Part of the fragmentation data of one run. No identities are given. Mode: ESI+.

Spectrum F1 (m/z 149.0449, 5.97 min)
67.029	22
73.047	32
75.906	23
91.058	79
93.037	36
121.028	100
149.045	46

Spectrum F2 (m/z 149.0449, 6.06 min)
91.058	87
93.070	53
114.098	41
121.028	100
149.045	71

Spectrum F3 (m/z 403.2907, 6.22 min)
54.779	6
69.348	5
74.097	100
94.574	5
110.786	6
218.399	19
218.426	26
264.915	6
303.331	8

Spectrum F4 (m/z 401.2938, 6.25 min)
57.070	7
69.071	6
74.097	100
81.071	6
89.060	22
97.102	7
183.162	15
262.742	5
321.115	6

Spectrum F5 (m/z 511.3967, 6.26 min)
147.111	4
219.052	11
219.078	12
226.283	5
244.078	4
303.332	6
433.486	4
511.397	100

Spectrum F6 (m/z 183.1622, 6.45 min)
57.070	9
72.938	19
74.097	99
85.025	5
87.972	5
90.948	10
113.964	100
131.974	85
141.959	18
148.976	7
159.969	29

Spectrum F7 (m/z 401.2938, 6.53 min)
73.107	5
74.097	100
94.114	5
145.092	5
153.006	5
183.162	13
303.314	5

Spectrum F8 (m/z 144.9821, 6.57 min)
62.930	23
72.045	6
74.061	8
121.966	100
144.982	5

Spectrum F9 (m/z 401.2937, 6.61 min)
74.097	100
100.929	4
168.029	5
183.162	13
251.968	5
257.821	5
334.998	5

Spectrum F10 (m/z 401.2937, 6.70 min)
74.097	100
83.869	4
97.953	4
183.162	12
303.342	5
361.226	4

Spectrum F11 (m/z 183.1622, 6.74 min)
56.943	11
57.070	8
64.977	4
72.938	20
74.097	100
90.948	9
113.964	79
131.974	65
141.959	10
155.975	6
159.969	20

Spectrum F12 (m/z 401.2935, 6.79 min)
74.097	100
92.887	4
127.962	4
183.162	15
198.847	4
303.337	4

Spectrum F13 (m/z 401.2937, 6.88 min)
74.097	100
156.169	6
183.163	12
278.041	5
303.341	9
340.156	5

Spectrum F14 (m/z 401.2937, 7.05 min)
57.128	5
74.097	100
75.467	5
83.318	6
127.366	6
142.739	7
178.005	6
183.162	10
219.376	10
219.408	11

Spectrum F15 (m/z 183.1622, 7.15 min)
56.943	14
57.070	9
72.938	17
74.097	72
90.948	9
113.964	100
116.071	7
131.974	69
140.901	6
141.958	11
152.094	6
159.969	29

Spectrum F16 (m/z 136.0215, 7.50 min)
54.034	3
95.061	4
96.069	14
109.076	11
136.022	100

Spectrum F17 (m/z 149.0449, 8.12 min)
65.039	21
73.047	79
75.027	41
91.058	100
93.037	72
107.138	22
121.028	50
149.045	82

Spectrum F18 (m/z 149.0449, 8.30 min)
72.937	23
73.047	41
75.027	29
91.058	100
93.037	46
105.963	13
113.963	20
115.970	17
121.028	30
121.966	19
149.044	54

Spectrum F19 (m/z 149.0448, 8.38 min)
67.911	12
72.938	28
73.047	42
75.027	26
79.030	13
91.058	100
93.037	42
115.970	28
121.030	22
128.951	15
138.986	13
149.045	58

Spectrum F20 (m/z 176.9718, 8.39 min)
55.935	3
56.965	29
58.066	4
59.050	6
98.975	3
100.991	6
112.991	5
119.001	4
128.950	5
131.002	23
146.961	6
149.012	100
154.029	25
167.023	35

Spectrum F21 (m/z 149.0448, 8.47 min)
72.937	17
73.047	70
75.026	26
79.874	15
79.949	26
91.058	100
93.037	42
107.907	15
113.963	15
115.970	53
116.966	20
121.028	35
138.986	29
149.045	75

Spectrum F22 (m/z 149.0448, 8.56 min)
72.938	30
73.047	44
75.027	31
79.950	14
91.058	100
93.037	50
115.970	46
121.029	19
131.973	15
138.986	33
149.045	72

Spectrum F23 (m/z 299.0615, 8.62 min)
91.058	13
220.758	17
281.051	6
283.029	20
285.027	29
299.061	100

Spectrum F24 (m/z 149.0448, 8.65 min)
50.918	10
72.938	14
73.047	34
75.027	38
79.950	18
91.058	100
93.037	40
115.970	46
116.966	19
119.061	11
121.028	31
138.986	18
149.045	63

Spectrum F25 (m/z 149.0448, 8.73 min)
54.903	13
73.047	67
75.027	40
91.058	100
93.037	76
115.971	70
116.966	18
121.028	39
138.986	31
149.045	90

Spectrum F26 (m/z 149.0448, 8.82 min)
59.986	10
73.047	37
75.027	28
79.950	12
91.058	100
93.037	45
115.970	30
116.966	8
121.028	16
130.965	8
133.014	9
149.045	49

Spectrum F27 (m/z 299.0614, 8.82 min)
65.946	4
78.017	4
91.058	6
220.743	4
220.773	8
268.997	7
283.030	16
285.027	21
299.062	100

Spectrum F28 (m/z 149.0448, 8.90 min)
73.047	42
75.027	26
79.949	13
91.058	100
93.037	41
115.970	41
120.014	9
121.028	17
138.986	15
149.045	53

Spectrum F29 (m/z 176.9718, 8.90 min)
55.935	4
56.965	34
59.050	18
100.991	7
112.991	4
119.002	9
128.951	6
131.002	28
131.085	4
146.961	10
149.012	100
154.029	5
167.022	38
167.056	4

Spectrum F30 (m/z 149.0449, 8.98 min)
73.047	47
75.027	27
78.005	10
79.949	13
91.058	100
93.037	56
103.890	10
115.970	33
121.029	13
138.986	14
149.045	78

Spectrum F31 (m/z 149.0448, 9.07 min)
73.047	45
75.027	19
91.058	100
93.037	44
115.970	22
121.028	15
138.986	15
149.045	71

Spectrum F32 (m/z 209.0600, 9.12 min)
123.023	50
133.007	11
135.023	100
143.965	7
153.034	45
161.038	19
173.038	30
185.927	11
200.093	6
203.939	47
209.061	74

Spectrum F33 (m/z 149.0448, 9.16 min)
63.021	9
72.938	9
73.047	36
75.027	32
91.058	100
93.037	53
100.874	10
115.970	23
121.028	30
138.987	10
149.045	63

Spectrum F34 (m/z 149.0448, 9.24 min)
73.048	43
75.027	22
91.058	100
93.037	38
97.934	8
115.971	15
121.029	24
136.000	8
138.986	14
149.045	64

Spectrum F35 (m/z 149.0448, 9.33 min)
51.048	11
73.047	54
75.027	46
80.917	11
82.101	10
91.058	100
93.037	44
115.970	28
121.029	28
124.112	12
125.118	11
149.045	86

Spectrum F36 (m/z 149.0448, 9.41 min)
73.047	47
75.027	42
91.058	100
93.037	56
115.970	31
121.029	26
129.019	10
138.987	11
149.045	92

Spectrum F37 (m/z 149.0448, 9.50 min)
73.047	62
75.027	40
84.015	11
91.058	100
93.037	68
115.970	17
116.966	13
121.028	17
135.090	10
149.045	76

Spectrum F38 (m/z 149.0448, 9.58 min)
73.047	54
75.027	29
91.058	100
93.037	52
115.970	26
121.028	21
121.065	8
138.986	11
149.045	72

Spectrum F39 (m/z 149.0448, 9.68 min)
73.047	51
75.027	25
91.058	100
93.037	53
115.970	21
121.028	24
138.986	11
142.967	9
149.045	56

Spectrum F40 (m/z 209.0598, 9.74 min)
123.024	53
133.008	12
135.023	100
143.965	6
147.022	8
149.039	6
153.034	36
155.185	5
161.039	17
173.039	38
185.928	9
191.049	9
203.939	32
209.061	75

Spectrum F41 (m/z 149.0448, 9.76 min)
73.047	50
75.027	21
76.949	8
91.058	100
93.037	48
115.970	25
121.028	17
140.054	9
149.045	62

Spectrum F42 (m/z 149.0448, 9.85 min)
73.047	54
75.027	23
79.949	16
90.948	13
91.058	100
93.037	61
115.970	23
116.966	16
121.028	23
149.045	90

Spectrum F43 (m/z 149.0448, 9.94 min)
73.047	42
75.027	25
83.872	12
85.933	11
91.058	100
93.037	64
93.070	11
121.028	22
149.045	69

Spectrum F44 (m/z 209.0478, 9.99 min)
51.795	64
52.864	72
55.045	65
67.129	70
74.658	78
139.292	63
155.518	73
209.047	100

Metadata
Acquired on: Q Exactive HF
Run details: run type: pooled QC
Project: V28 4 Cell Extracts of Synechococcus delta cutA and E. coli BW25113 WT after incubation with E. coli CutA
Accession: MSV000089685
